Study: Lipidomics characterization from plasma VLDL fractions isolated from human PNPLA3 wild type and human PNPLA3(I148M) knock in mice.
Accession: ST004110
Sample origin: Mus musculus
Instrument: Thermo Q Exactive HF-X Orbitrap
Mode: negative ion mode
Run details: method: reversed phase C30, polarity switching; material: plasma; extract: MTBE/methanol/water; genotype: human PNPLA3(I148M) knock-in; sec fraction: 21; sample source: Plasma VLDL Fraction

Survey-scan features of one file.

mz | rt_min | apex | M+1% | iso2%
249.2145 | 1.70 | 4.8e4 | - | -
514.8936 | 1.74 | 6.0e4 | - | -
225.7955 | 1.76 | 8.1e4 | - | -
226.8008 | 1.76 | 4.8e4 | - | -
550.9449 | 1.77 | 5.4e4 | - | -
338.1249 | 1.77 | 5.4e4 | - | -
233.1544 | 1.79 | 6.8e4 | - | -
380.9311 | 1.80 | 4.6e4 | - | -
249.0026 | 1.82 | 1.7e5 | - | -
229.0505 | 1.82 | 4.9e4 | - | -
356.8882 | 1.83 | 5.2e4 | - | -
411.1040 | 1.85 | 5.3e4 | - | -
247.7947 | 1.88 | 4.8e4 | - | -
204.9565 | 1.89 | 5.0e4 | - | -
237.9307 | 1.91 | 5.4e4 | - | -
249.0060 | 1.92 | 1.9e5 | - | -
248.9450 | 1.92 | 1.7e5 | - | -
249.1162 | 1.92 | 5.6e4 | - | -
552.9424 | 1.94 | 4.9e4 | - | -
586.8388 | 1.94 | 4.8e4 | - | -
506.8721 | 1.94 | 4.8e4 | - | -
844.9485 | 1.95 | 5.4e4 | - | -
624.8587 | 1.95 | 4.7e4 | - | -
248.9401 | 1.97 | 1.7e5 | - | -
235.9192 | 1.97 | 6.2e4 | - | -
654.8250 | 1.97 | 4.9e4 | - | -
236.9293 | 2.00 | 9.3e4 | - | -
486.9522 | 2.00 | 4.8e4 | - | -
508.8939 | 2.01 | 5.1e4 | - | -
331.9730 | 2.03 | 6.3e4 | - | -
224.9169 | 2.03 | 4.8e4 | - | -
283.1916 | 2.04 | 6.7e4 | - | -
356.9138 | 2.04 | 5.3e4 | - | -
225.8971 | 2.07 | 2.0e5 | - | -
256.9553 | 2.07 | 1.3e5 | - | -
239.0672 | 2.09 | 4.7e4 | - | -
426.8860 | 2.12 | 6.2e4 | - | -
248.7300 | 2.13 | 7.7e4 | - | -
486.9521 | 2.13 | 4.7e4 | - | -
272.8988 | 2.15 | 6.5e4 | - | -
212.9789 | 2.16 | 5.1e4 | - | -
243.0604 | 2.16 | 4.5e4 | - | -
508.8937 | 2.18 | 5.4e4 | - | -
346.9970 | 2.19 | 6.4e4 | - | -
534.9310 | 2.21 | 5.2e4 | - | -
224.9124 | 2.22 | 1.0e5 | - | -
230.0415 | 2.22 | 4.6e4 | - | -
362.8759 | 2.25 | 2.1e5 | - | -
227.9065 | 2.25 | 1.8e5 | - | -
250.9807 | 2.25 | 1.2e5 | - | -
285.9092 | 2.25 | 1.2e5 | - | -
222.8976 | 2.25 | 1.1e5 | - | -
239.9030 | 2.25 | 9.5e4 | - | -
224.8951 | 2.25 | 6.5e4 | - | -
260.9158 | 2.25 | 5.9e4 | - | -
229.0507 | 2.25 | 5.3e4 | - | -
542.8538 | 2.27 | 4.9e4 | - | -
582.9088 | 2.28 | 6.1e4 | - | -
343.9953 | 2.31 | 4.6e4 | - | -
248.7294 | 2.37 | 8.7e4 | - | -
204.9564 | 2.38 | 5.5e4 | - | -
552.2740 | 2.40 | 4.8e4 | - | -
348.8583 | 2.41 | 1.9e5 | - | -
230.9559 | 2.41 | 1.0e5 | - | -
236.9294 | 2.41 | 9.2e4 | - | -
304.9143 | 2.41 | 8.0e4 | - | -
250.9805 | 2.41 | 6.5e4 | - | -
262.9895 | 2.43 | 6.8e4 | - | -
227.0281 | 2.47 | 8.6e4 | - | -
610.8425 | 2.47 | 6.6e4 | - | -
239.0671 | 2.49 | 5.3e4 | - | -
249.1179 | 2.50 | 6.9e4 | - | -
235.9194 | 2.50 | 5.6e4 | - | -
243.0606 | 2.52 | 5.1e4 | - | -
249.0068 | 2.53 | 2.1e5 | - | -
371.8764 | 2.53 | 8.3e4 | - | -
844.9480 | 2.53 | 7.7e4 | - | -
301.5258 | 2.53 | 5.3e4 | - | -
248.9448 | 2.55 | 2.1e5 | - | -
224.9120 | 2.55 | 9.0e4 | - | -
624.8579 | 2.55 | 5.1e4 | - | -
485.1400 | 2.56 | 8.9e4 | - | -
272.8988 | 2.58 | 5.1e4 | - | -
248.8308 | 2.59 | 6.8e4 | - | -
424.8884 | 2.61 | 1.2e5 | - | -
492.8559 | 2.61 | 4.7e4 | - | -
446.9062 | 2.62 | 7.0e4 | - | -
534.9313 | 2.62 | 5.0e4 | - | -
378.9329 | 2.67 | 1.3e5 | - | -
219.0984 | 2.67 | 6.7e4 | - | -
249.9637 | 2.70 | 5.6e4 | - | -
384.9358 | 2.71 | 7.9e4 | - | -
372.9014 | 2.71 | 4.7e4 | - | -
249.0061 | 2.73 | 2.1e5 | - | -
346.9971 | 2.73 | 4.6e4 | - | -
236.9297 | 2.74 | 4.9e4 | - | -
248.9446 | 2.76 | 2.1e5 | - | -
248.7298 | 2.76 | 8.1e4 | - | -
356.9140 | 2.76 | 4.6e4 | - | -
490.8582 | 2.77 | 4.6e4 | - | -
652.8280 | 2.79 | 6.5e4 | - | -
212.9789 | 2.79 | 4.7e4 | - | -
227.0281 | 2.82 | 6.2e4 | - | -
494.8528 | 2.82 | 5.8e4 | - | -
229.0508 | 2.83 | 5.7e4 | - | -
480.9610 | 2.85 | 4.7e4 | - | -
224.9118 | 2.88 | 9.2e4 | - | -
272.8987 | 2.88 | 6.8e4 | - | -
556.8717 | 2.89 | 5.5e4 | - | -
236.9297 | 2.91 | 9.5e4 | - | -
346.9969 | 2.92 | 6.0e4 | - | -
394.8911 | 2.92 | 5.9e4 | - | -
249.1164 | 2.97 | 6.9e4 | - | -
393.9432 | 2.97 | 5.2e4 | - | -
426.8862 | 2.99 | 5.6e4 | - | -
229.0080 | 3.01 | 5.9e4 | - | -
339.2004 | 3.04 | 1.6e5 | - | -
492.8561 | 3.05 | 6.1e4 | - | -
481.9239 | 3.05 | 4.6e4 | - | -
224.9075 | 3.07 | 9.9e4 | - | -
346.8841 | 3.08 | 6.4e4 | - | -
590.8984 | 3.10 | 4.6e4 | - | -
390.8219 | 3.13 | 5.0e4 | - | -
331.9730 | 3.14 | 6.6e4 | - | -
212.9648 | 3.17 | 7.8e4 | - | -
248.9448 | 3.20 | 2.1e5 | - | -
247.1055 | 3.20 | 7.7e4 | - | -
460.8917 | 3.20 | 5.9e4 | - | -
588.8352 | 3.20 | 5.6e4 | - | -
224.9074 | 3.23 | 1.0e5 | - | -
356.9141 | 3.23 | 5.2e4 | - | -
248.9494 | 3.26 | 1.9e5 | - | -
534.8672 | 3.28 | 4.9e4 | - | -
494.8527 | 3.29 | 5.5e4 | - | -
248.8280 | 3.31 | 8.0e4 | - | -
247.1055 | 3.32 | 7.3e4 | - | -
534.9315 | 3.32 | 6.5e4 | - | -
371.1190 | 3.34 | 5.8e4 | - | -
247.7948 | 3.34 | 5.5e4 | - | -
513.3695 | 3.35 | 1.2e5 | - | -
262.9894 | 3.35 | 5.4e4 | - | -
600.9192 | 3.35 | 5.1e4 | - | -
658.8198 | 3.37 | 7.6e4 | - | -
641.3781 | 3.37 | 6.9e4 | - | -
638.8125 | 3.37 | 5.5e4 | - | -
650.4048 | 3.37 | 5.5e4 | - | -
229.0081 | 3.38 | 6.2e4 | - | -
359.1079 | 3.38 | 4.5e4 | - | -
640.8102 | 3.40 | 6.7e4 | - | -
224.8033 | 3.40 | 5.9e4 | - | -
392.8199 | 3.41 | 7.8e4 | - | -
244.0554 | 3.41 | 7.0e4 | - | -
272.0508 | 3.41 | 5.9e4 | - | -
598.9225 | 3.41 | 4.7e4 | - | -
236.9295 | 3.46 | 8.3e4 | - | -
556.8715 | 3.46 | 6.0e4 | - | -
838.9477 | 3.46 | 4.9e4 | - | -
487.3447 | 3.46 | 4.9e4 | - | -
484.3324 | 3.49 | 8.1e4 | - | -
243.0606 | 3.49 | 5.4e4 | - | -
472.9105 | 3.50 | 6.0e4 | - | -
346.9974 | 3.50 | 5.4e4 | - | -
588.8353 | 3.50 | 4.8e4 | - | -
224.9088 | 3.52 | 9.4e4 | - | -
239.9028 | 3.53 | 5.5e4 | - | -
245.9890 | 3.53 | 5.5e4 | - | -
248.7302 | 3.55 | 8.6e4 | - | -
316.9612 | 3.55 | 6.2e4 | - | -
602.8535 | 3.56 | 6.5e4 | - | -
262.9898 | 3.56 | 5.3e4 | - | -
632.8827 | 3.56 | 4.6e4 | - | -
251.0917 | 3.58 | 6.7e4 | - | -
590.8976 | 3.58 | 6.0e4 | - | -
356.9137 | 3.59 | 5.8e4 | - | -
249.9638 | 3.59 | 5.6e4 | - | -
548.8830 | 3.61 | 5.9e4 | - | -
304.9144 | 3.61 | 5.7e4 | - | -
250.1602 | 3.62 | 7.1e4 | - | -
247.7946 | 3.62 | 6.6e4 | - | -
350.2706 | 3.64 | 1.8e5 | - | -
369.8784 | 3.64 | 1.5e5 | - | -
242.1765 | 3.64 | 5.4e4 | - | -
728.4368 | 3.65 | 1.0e5 | - | -
357.9046 | 3.65 | 8.5e4 | - | -
235.9192 | 3.65 | 6.3e4 | - | -
844.9478 | 3.70 | 7.5e4 | - | -
248.9493 | 3.71 | 1.9e5 | - | -
380.9310 | 3.71 | 6.9e4 | - | -
638.8126 | 3.71 | 6.4e4 | - | -
362.8760 | 3.71 | 6.4e4 | - | -
390.8215 | 3.71 | 4.5e4 | - | -
224.9079 | 3.73 | 9.4e4 | - | -
348.8572 | 3.73 | 6.5e4 | - | -
494.8527 | 3.73 | 6.4e4 | - | -
492.8560 | 3.74 | 7.4e4 | - | -
658.8199 | 3.74 | 6.7e4 | - | -
346.8836 | 3.74 | 6.4e4 | - | -
331.9729 | 3.74 | 6.2e4 | - | -
224.8033 | 3.74 | 5.4e4 | - | -
239.0670 | 3.74 | 5.1e4 | - | -
